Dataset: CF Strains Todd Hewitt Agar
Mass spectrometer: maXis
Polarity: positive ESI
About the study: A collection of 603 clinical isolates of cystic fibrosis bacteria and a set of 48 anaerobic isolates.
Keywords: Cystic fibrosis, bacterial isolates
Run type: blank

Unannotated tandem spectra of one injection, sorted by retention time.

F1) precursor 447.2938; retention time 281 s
114.9117 9
120.9930 11
131.0056 10
133.9641 10
194.9920 10
228.9752 13
231.0986 11
256.9990 13
268.9615 9
276.1553 9
278.1410 11
294.9204 11
304.0372 11
307.0632 9
327.9056 10
339.0171 9
429.7919 10
447.2953 100

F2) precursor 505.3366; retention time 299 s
84.0457 15
124.0428 20
126.0501 17
130.9962 15
164.9854 15
262.1203 15
305.8803 14
318.9136 13
324.9498 15
329.0409 17
331.0163 15
334.8685 15
356.4013 14
365.9746 15
413.2523 16
415.2743 19
503.2882 16
505.3330 100

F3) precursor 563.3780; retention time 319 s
131.0056 6
131.0693 7
135.0846 7
146.9128 9
179.0830 8
195.1139 10
207.9759 8
234.9068 6
279.0268 7
363.0366 8
364.0714 8
432.9752 6
448.9460 7
453.2864 10
464.8759 10
506.3203 8
561.3168 8
563.3752 100

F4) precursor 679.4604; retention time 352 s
130.9987 14
155.0905 13
187.0793 10
199.0715 15
207.1053 12
215.0065 15
223.0557 19
246.9365 11
279.1597 12
335.9640 13
352.9453 21
353.9806 16
469.0040 17
489.3376 13
526.9552 12
564.9304 12
609.0495 12
679.4618 100

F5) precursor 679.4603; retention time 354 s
87.0628 11
234.9312 10
409.0748 9
420.9361 8
425.8897 11
452.4531 10
455.0064 8
458.9500 8
466.9312 7
479.0234 12
493.7583 10
504.9034 9
561.2840 10
567.9158 7
592.9965 8
613.3991 8
636.0304 8
679.4600 100

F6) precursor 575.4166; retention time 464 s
158.9840 17
237.0442 11
245.0749 10
257.1103 11
259.9355 10
262.9218 16
283.2699 11
319.2306 10
321.3189 14
335.1481 10
393.2602 11
413.0808 13
439.1602 12
441.3459 10
520.2545 12
520.2908 12
562.6974 11
575.4134 100

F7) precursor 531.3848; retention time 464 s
135.0198 11
140.9602 9
175.0332 12
258.9656 10
282.8451 11
297.0098 8
307.0700 10
329.9641 12
346.0107 8
350.9238 8
359.1531 8
361.8593 11
366.9482 8
397.3113 8
402.9899 9
485.2475 9
495.4379 12
531.3879 100

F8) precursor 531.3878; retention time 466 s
131.0012 12
134.9993 14
148.0549 12
247.2055 7
269.9571 7
289.1558 11
311.2860 8
322.2394 12
323.0250 8
343.4129 9
356.9532 7
357.1410 9
359.1537 11
375.0008 9
376.8316 12
492.3904 9
519.8927 8
531.3870 100

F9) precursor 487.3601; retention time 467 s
133.0889 12
176.0262 11
192.0413 13
202.8675 8
263.0123 9
289.0169 10
302.8800 8
308.8668 12
320.8382 9
348.9717 9
352.4302 8
355.8944 11
397.1769 12
402.9064 8
429.1987 10
435.0252 9
480.7610 15
487.3603 100

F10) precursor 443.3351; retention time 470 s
130.1628 9
131.0853 7
132.0978 9
136.9277 15
146.0083 9
149.0166 10
176.0685 11
177.0908 9
208.1166 13
233.1006 9
243.1433 9
254.9508 12
267.1975 7
278.1411 9
293.1310 12
324.3087 10
328.8460 14
443.3354 100

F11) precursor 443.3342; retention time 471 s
148.9753 7
164.9239 12
176.0616 13
189.0749 15
228.0954 7
231.0079 12
234.9037 7
239.0103 8
242.2822 12
244.0833 8
259.0202 7
280.9395 16
308.8388 11
321.0305 8
331.2076 11
344.1570 7
399.2317 9
443.3357 100

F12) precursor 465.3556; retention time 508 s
164.9289 11
172.0399 7
175.0331 7
198.9647 6
205.9196 6
217.0429 9
225.0402 6
230.9231 5
270.8620 6
302.8071 7
335.2899 6
353.2386 8
386.2274 6
401.3234 9
421.2295 6
445.3725 7
463.1968 9
465.3557 100

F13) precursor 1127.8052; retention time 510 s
234.1674 4
259.8051 4
311.2651 4
343.7631 5
413.9873 4
451.3213 4
459.9478 4
465.3573 100
465.4272 9
466.3605 21
467.3630 12
467.7442 4
533.1071 4
547.4634 5
564.4941 4
664.4780 4
957.0610 4
1051.3514 4

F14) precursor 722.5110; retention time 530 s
113.0959 10
134.0262 9
246.0688 8
252.1966 10
298.0249 8
323.1497 7
416.7253 9
431.7145 7
446.7163 7
447.7126 7
465.3603 7
495.2650 7
551.3718 8
577.5265 10
625.0833 11
663.4592 10
685.4343 100
686.4547 12

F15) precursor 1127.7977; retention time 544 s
303.9913 14
305.2403 8
311.2574 8
446.7202 10
463.0043 11
463.4407 10
465.3553 100
465.4021 8
466.3588 26
467.3906 13
478.1749 8
671.4947 9
685.4961 10
814.6815 11
914.9687 8
927.5853 11
971.5716 9
984.0037 8

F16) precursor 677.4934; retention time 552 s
117.0902 21
132.0381 19
132.0929 17
146.1185 15
157.1220 14
175.1330 18
184.8885 14
217.1833 15
233.1721 17
345.1456 17
389.9044 19
419.2608 14
485.2689 14
551.3199 18
578.5275 18
607.3843 65
608.3895 26
663.4529 100

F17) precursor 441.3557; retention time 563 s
162.9056 7
184.8914 6
185.8854 7
200.8958 10
204.8883 9
211.1529 10
263.0508 7
296.2224 7
309.1567 12
311.2925 7
348.6893 8
371.1643 11
372.1722 6
382.0197 10
439.3269 5
441.3527 100

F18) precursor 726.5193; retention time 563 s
117.0911 5
175.1355 4
186.1234 3
193.1143 3
215.1639 3
233.1740 4
270.7084 3
358.2758 3
658.0203 3
663.4584 3
683.9305 3
684.3569 3
685.4360 100
685.5264 5
686.4387 47
687.4461 16
688.4495 3
689.4227 4

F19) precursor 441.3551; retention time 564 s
146.9053 8
150.1371 8
184.8866 18
190.9049 9
214.0482 7
298.7970 10
299.1648 6
340.2364 5
345.1602 10
369.1559 7
385.2705 11
396.2734 8
401.2792 10
435.3520 5
438.4767 9
439.3388 10
439.4972 9
441.3522 100

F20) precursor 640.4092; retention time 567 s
87.0442 22
133.0849 19
203.1268 15
218.9214 11
219.1274 11
233.1778 14
258.1619 13
261.1678 20
284.8168 11
287.1914 15
319.2045 17
374.7425 13
418.2323 12
463.1587 12
504.3318 13
515.4280 12
587.3895 14
640.4100 100

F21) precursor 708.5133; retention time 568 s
241.1453 7
273.9435 10
286.1451 8
300.7910 8
335.6695 10
495.2684 40
496.2707 15
516.8198 9
551.3314 42
552.3317 31
553.3253 13
581.8390 8
607.3948 100
608.4016 19
609.4012 14
663.4518 53
664.4613 34
665.4609 8

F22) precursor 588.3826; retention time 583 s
117.0910 21
133.0863 18
158.1227 14
181.9565 16
193.1278 18
221.0527 14
233.1607 14
298.1993 15
298.8760 16
321.2792 16
329.2382 13
370.9072 13
420.3481 17
429.2760 16
460.3385 15
473.9583 14
585.3273 16
588.3888 100

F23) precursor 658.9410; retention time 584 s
87.0471 16
106.0499 15
145.0946 12
157.1049 12
176.9163 13
189.1707 14
191.1829 13
247.1585 16
337.2261 19
415.3227 13
495.2646 69
495.3368 19
539.0071 14
551.3281 45
563.5566 13
564.6662 14
607.3914 100
655.9398 13

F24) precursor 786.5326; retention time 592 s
105.0755 15
109.9854 18
120.1023 16
124.0884 100
125.0872 15
155.0656 17
175.1619 17
178.1263 18
184.0720 18
200.1272 20
284.8209 19
302.2191 16
304.9797 19
332.2173 17
411.0185 18
488.7830 19
634.6464 18
786.5343 16

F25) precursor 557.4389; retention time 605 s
80.9475 6
107.9663 4
138.9190 6
162.0453 6
193.0508 5
284.8150 5
302.9387 4
311.2961 4
311.3452 7
342.7643 5
354.8038 4
371.1614 6
413.2506 7
454.1712 6
517.2573 5
554.3818 7
555.3840 4
557.4384 100

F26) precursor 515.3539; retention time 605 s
123.1012 12
165.9082 15
176.0340 14
176.0643 12
183.9411 12
184.8897 19
224.0305 10
228.2305 11
325.8062 9
341.2460 13
342.8158 10
354.8113 12
371.1567 10
426.8090 12
492.4337 14
513.4117 100
513.5018 10
515.3583 39

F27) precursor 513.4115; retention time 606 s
140.0649 6
179.9673 6
184.8936 9
185.8876 7
211.0606 8
248.0092 7
256.2666 6
257.2746 6
273.7162 7
301.1562 7
346.2440 6
365.7994 7
469.3008 6
470.3397 6
485.9313 6
510.3678 6
511.4215 5
513.4114 100

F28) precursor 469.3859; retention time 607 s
109.0889 7
111.1185 7
158.0182 7
158.1582 6
162.0468 8
184.8900 7
231.9759 6
234.7881 6
242.9605 7
266.1587 6
284.8082 7
341.1876 8
369.2446 6
398.1325 6
412.2091 8
449.2959 7
467.3440 6
469.3882 100

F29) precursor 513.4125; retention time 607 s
158.9717 10
176.0711 8
182.9884 6
184.8885 12
190.9004 7
204.7577 6
216.9231 7
283.2602 11
285.0463 7
318.7871 6
343.1291 7
344.9322 7
363.8023 7
371.1702 6
412.9965 7
471.2845 7
508.1608 7
513.4114 100

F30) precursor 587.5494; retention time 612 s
82.9578 15
148.9225 10
175.0681 9
178.9054 10
194.0472 10
222.0037 9
226.9568 12
283.2108 9
283.2626 9
324.8183 10
375.1057 9
402.8958 9
422.3254 12
451.1363 10
459.3293 12
516.9835 12
558.4355 10
587.5507 100

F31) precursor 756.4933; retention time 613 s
87.0436 25
117.0893 19
157.1217 13
200.1227 31
203.1304 27
229.1431 13
258.1992 13
287.6909 14
311.7355 15
313.3031 13
334.8798 15
352.9872 13
353.8057 13
359.1993 15
375.9142 12
481.8043 13
754.0190 17
756.4902 100

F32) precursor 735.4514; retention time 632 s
87.0441 12
119.0676 14
164.0340 16
185.0751 15
213.0114 12
226.9556 19
326.9089 13
352.8815 19
358.9533 12
447.8090 12
569.3563 17
569.3865 12
570.3005 14
593.6495 14
704.9468 13
732.5759 27
733.5783 12
735.4453 100

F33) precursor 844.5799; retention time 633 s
117.0930 25
157.1022 24
173.1630 30
175.1351 51
186.1296 51
204.1718 27
214.1474 31
244.1620 39
273.2020 35
273.6962 23
291.2141 30
390.2462 23
407.3353 27
480.0068 24
719.4991 26
842.2021 27
842.6299 28
844.5779 100

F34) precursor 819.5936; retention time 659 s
101.0614 6
141.1676 5
177.1213 5
200.1185 6
216.9163 9
229.1438 10
276.8983 6
276.9546 6
351.1354 6
362.9295 9
372.9734 6
391.9202 6
537.9581 5
706.4634 6
808.4165 6
816.5752 6
817.5757 33
819.5897 100

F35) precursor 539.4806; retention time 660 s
45.0432 12
149.0234 16
162.0481 13
265.2634 12
281.3033 16
282.2776 100
283.2805 33
284.2906 13
299.3060 29
305.9765 13
346.9868 12
411.7679 15
515.3544 14
531.4033 14
537.3114 14
537.3773 12
537.5325 19
539.4796 37

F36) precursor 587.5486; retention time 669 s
101.0575 7
158.9621 11
162.0496 6
178.0944 6
186.1257 7
216.9265 10
223.8933 8
226.9498 10
249.1652 6
282.2800 6
381.9221 7
388.0223 6
453.4125 8
460.3165 7
513.3215 6
525.2944 6
574.2710 7
587.5490 100

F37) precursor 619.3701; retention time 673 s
132.9900 11
158.9655 18
162.9993 12
168.0735 13
176.0654 14
178.0997 13
200.0652 12
206.8962 11
216.9226 18
273.1830 13
284.8107 11
290.9459 14
312.0288 12
459.9249 11
573.3538 14
616.5741 17
617.4382 13
619.3638 100

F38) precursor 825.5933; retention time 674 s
101.0615 16
230.1442 18
232.0965 18
257.8341 18
290.9574 17
293.1713 16
307.9062 17
343.2034 17
354.8931 17
404.4113 16
430.9210 16
433.2682 19
475.3776 20
477.3188 100
478.3155 29
685.4121 16
692.9741 16
744.0623 19

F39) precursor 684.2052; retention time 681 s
149.0471 32
223.0631 28
225.0458 61
239.0963 40
285.0095 39
295.1030 32
299.0657 30
341.0212 74
355.0707 100
357.0687 26
359.0289 69
360.0318 33
361.0298 31
362.0302 26
401.9921 24
418.9963 24
429.0901 60
430.0870 29

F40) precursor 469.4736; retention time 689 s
135.0329 67
175.0700 57
176.1022 54
198.9623 46
199.0100 56
206.0406 45
216.9690 80
243.2070 42
270.0594 54
271.2630 47
285.8753 47
288.2365 45
355.1478 82
373.3058 54
453.1775 46
466.4355 54
467.5052 38
469.4725 100

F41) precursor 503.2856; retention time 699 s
109.0164 18
161.0466 33
162.0506 20
175.0364 16
176.0794 15
184.8888 14
211.0640 16
221.0804 17
222.9820 16
226.9476 15
242.8547 17
347.8594 15
457.2784 36
458.2726 17
501.3196 16
501.3827 28
501.4755 17
503.2804 100

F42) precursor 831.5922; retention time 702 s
131.0755 12
162.0535 11
169.1159 12
242.9344 13
265.0752 12
270.9731 21
283.0909 11
284.9273 17
292.1671 12
362.0621 12
362.9159 11
379.2103 15
394.9200 11
718.7447 12
719.4517 14
772.5078 13
829.6280 11
831.5916 100

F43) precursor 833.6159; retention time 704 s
90.9754 10
95.0898 12
226.9534 18
247.0594 14
256.9574 11
265.0938 13
267.0827 10
293.2138 10
342.8690 11
363.9288 11
447.9140 12
447.9839 11
719.4689 17
720.4805 11
738.7839 10
830.6530 12
831.6017 70
833.6138 100

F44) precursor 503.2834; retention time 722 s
90.9825 10
163.0046 11
175.0333 16
177.0484 11
184.8925 11
185.8901 11
199.1360 11
214.9949 11
216.9230 16
226.1272 11
226.9470 10
296.9586 10
315.0957 10
371.1683 14
399.2292 11
457.2788 26
501.3524 10
503.2854 100

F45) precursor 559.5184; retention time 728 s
80.9547 11
100.8741 15
120.9910 12
135.0086 11
162.0495 16
199.1279 10
216.9241 10
218.0345 11
226.9518 21
308.9232 10
352.8041 11
436.9686 12
453.8461 13
515.3182 14
520.3736 11
557.4477 16
557.4982 11
559.5170 100

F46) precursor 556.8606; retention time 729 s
196.1070 17
216.9258 61
218.9200 23
219.1189 19
226.9540 100
228.8771 21
255.0527 18
258.0362 20
297.0858 18
311.2967 19
355.2016 18
367.6691 16
420.9858 17
421.2469 19
514.9597 16
553.3351 17
553.6298 20
553.8478 19

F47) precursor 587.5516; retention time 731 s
162.0524 17
177.0914 13
216.9236 22
226.9568 22
242.0480 15
244.9826 16
295.2049 18
298.0192 12
315.0934 12
365.1280 13
383.0206 12
427.3613 15
450.9886 14
459.3262 19
538.3674 14
580.4265 13
585.5431 30
587.5524 100

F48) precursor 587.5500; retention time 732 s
158.9661 13
162.0572 11
183.9444 8
188.0053 9
226.9530 20
233.9121 11
246.9964 9
249.8760 9
275.0504 10
282.9095 8
284.9948 8
312.0339 9
337.9791 10
381.8965 9
382.9656 8
384.1219 9
585.5554 18
587.5483 100

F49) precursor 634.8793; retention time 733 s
90.9800 15
132.1003 12
135.0064 13
158.0135 13
158.9624 22
162.0532 12
177.0647 11
226.9525 100
295.8607 11
310.3086 14
362.9220 11
366.9531 11
406.9235 11
428.9937 11
438.8450 12
443.0109 12
512.1264 12
585.5327 14

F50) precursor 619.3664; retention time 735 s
90.9810 14
132.9879 14
139.0760 14
174.0693 14
176.0678 17
184.8887 18
199.1247 14
226.9466 21
237.1208 16
242.2883 17
416.0193 14
558.0293 15
565.3743 16
573.3610 23
578.2947 14
615.5844 21
617.4200 16
619.3660 100

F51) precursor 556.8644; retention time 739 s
90.9806 35
144.0785 37
158.9628 85
195.1224 60
203.1308 38
216.9236 100
218.9147 58
226.9530 62
247.0801 38
284.0199 43
284.9218 37
294.9339 48
352.8127 39
510.4663 46
515.0156 39
554.3704 60
554.4261 56
555.3489 48

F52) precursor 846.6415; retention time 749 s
96.9243 7
195.1114 8
200.1163 8
216.9245 15
240.2690 7
255.9771 7
268.9388 7
270.9769 7
312.0338 8
346.2551 9
368.8589 8
369.2411 7
507.1753 7
842.6418 18
843.5585 11
843.6508 10
844.6603 9
846.6381 100

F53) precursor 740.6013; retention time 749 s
90.9807 16
149.0611 20
193.0600 16
201.0679 16
221.0473 41
226.9465 28
239.0582 95
240.0574 30
244.8667 19
251.9979 17
257.0700 100
298.0227 16
307.1922 16
368.9908 18
452.7831 16
521.3186 20
601.4937 17
633.4356 37

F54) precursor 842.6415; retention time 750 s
157.1217 18
161.0178 17
176.0625 17
206.9473 19
217.1037 15
226.9502 18
257.0681 17
289.9865 16
305.2394 16
311.0110 21
386.0740 17
386.2537 19
498.9081 19
504.7563 17
559.3243 20
606.9003 16
840.6184 48
842.6488 100

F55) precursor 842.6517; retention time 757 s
215.1677 6
226.9507 23
264.9285 7
311.0098 6
350.2070 10
362.9261 10
404.9184 8
407.2970 8
449.2678 6
481.4124 7
582.9724 7
733.4898 7
746.6606 6
762.4196 7
777.7832 6
840.6381 21
840.7379 7
842.6494 100

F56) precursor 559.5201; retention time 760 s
82.9470 11
118.8580 10
158.9653 16
162.0498 19
172.9809 11
175.0338 9
200.9521 18
216.9244 20
218.9205 22
226.9521 34
296.9978 9
457.2736 9
515.2321 11
515.3246 23
516.3153 11
517.3596 10
557.4477 10
559.5164 100

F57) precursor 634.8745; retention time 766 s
134.0190 15
139.0501 15
158.9650 59
175.0350 17
196.8587 14
216.9167 16
226.9500 100
252.9102 16
295.1964 15
296.9957 18
338.9506 16
361.2390 19
408.8971 15
467.2080 26
488.1941 15
501.2908 15
592.9713 15
632.0847 14

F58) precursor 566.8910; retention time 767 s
80.8813 16
135.0061 16
158.9650 53
162.0493 35
176.0633 15
202.9695 16
216.9202 19
226.9519 100
255.2810 14
264.9309 18
298.0319 15
311.0193 18
316.2013 16
343.0481 16
352.1841 18
362.9307 18
564.6176 15
565.2946 14

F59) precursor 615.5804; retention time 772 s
95.0742 17
107.9688 16
147.0024 18
175.0417 16
176.0760 16
210.7898 23
216.9247 14
226.9558 21
243.9412 28
258.9538 16
312.0482 14
346.0082 21
375.9530 18
409.3655 14
559.8643 16
594.9120 18
612.2789 15
615.5814 100

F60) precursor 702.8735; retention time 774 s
131.0297 12
137.1456 12
158.9686 13
174.0503 13
176.0677 15
216.9253 14
226.9538 100
252.8818 14
294.9918 12
296.9960 25
311.0015 14
362.9299 15
519.1365 14
567.4766 12
698.9824 18
699.4636 15
699.9709 14
700.4620 12

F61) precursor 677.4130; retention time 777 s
132.9907 18
136.0085 16
140.9768 18
160.0367 19
200.9530 26
218.9163 19
221.1899 16
242.9209 16
272.0521 17
380.7324 16
388.8589 16
482.5495 24
564.1813 16
660.4443 17
663.4598 16
675.4647 20
675.5400 17
677.4124 100

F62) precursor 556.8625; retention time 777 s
90.9800 32
134.8541 34
146.0880 33
158.9660 100
158.9922 28
162.0536 32
200.9558 53
212.0473 30
216.9215 29
218.9186 42
226.9552 55
238.9865 32
268.1057 39
284.8153 27
373.9937 32
393.1436 30
554.4382 29
554.8761 28

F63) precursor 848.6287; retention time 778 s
86.9311 21
158.9727 23
205.1616 23
216.9229 42
219.7546 26
372.9590 23
410.2213 23
416.9728 23
487.9753 21
504.8318 23
575.4206 23
679.5085 22
783.1393 25
843.6421 28
844.6540 39
845.6132 100
846.6220 77
848.6281 94

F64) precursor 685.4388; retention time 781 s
160.0394 6
176.0718 11
176.9725 8
218.9206 8
226.9507 15
240.1037 8
242.0018 6
243.9391 6
302.9436 6
304.9816 6
343.1231 7
465.8300 7
506.3361 7
574.4891 6
650.4323 8
683.1233 7
683.4368 7
685.4400 100

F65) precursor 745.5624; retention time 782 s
226.9515 4
241.0700 4
241.1213 3
270.9979 4
276.9533 4
310.8419 3
427.7398 4
459.3200 4
542.8004 3
549.9843 3
551.3184 3
607.3968 4
633.4357 13
634.4434 12
635.4499 8
650.3056 3
675.5948 3
745.5609 100

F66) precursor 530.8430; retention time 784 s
90.9771 31
128.9547 13
142.9001 14
153.9467 15
158.9636 54
176.0689 15
200.9521 40
226.9523 100
231.0446 13
233.7478 14
236.9928 13
240.9015 13
269.9964 18
294.0442 13
326.8343 13
360.1454 15
362.9160 13
530.8423 17

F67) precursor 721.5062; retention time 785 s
120.9953 10
180.0261 9
206.8853 11
221.0457 14
226.9505 39
233.1765 11
239.1919 10
248.1753 13
299.9776 10
336.9232 12
362.9260 17
423.2563 11
447.9054 10
548.9197 12
551.3282 13
587.5539 10
685.4365 100
718.5461 12

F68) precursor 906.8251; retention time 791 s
131.0963 14
158.9630 13
197.9759 12
226.9512 100
227.9539 12
244.1916 11
350.7781 11
362.9265 51
362.9666 10
430.9184 49
495.8444 11
498.9006 17
500.8256 10
566.8822 21
594.8072 10
634.8843 14
702.8632 16
841.9069 11

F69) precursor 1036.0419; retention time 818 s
115.0372 42
206.8363 15
244.2197 11
282.9252 13
412.7211 12
795.0886 23
800.2598 10
805.4475 22
814.1763 13
820.8093 22
854.5928 14
854.9938 14
927.2218 10
943.9870 100
944.1043 14
945.0035 10
945.9756 15
1022.0981 17
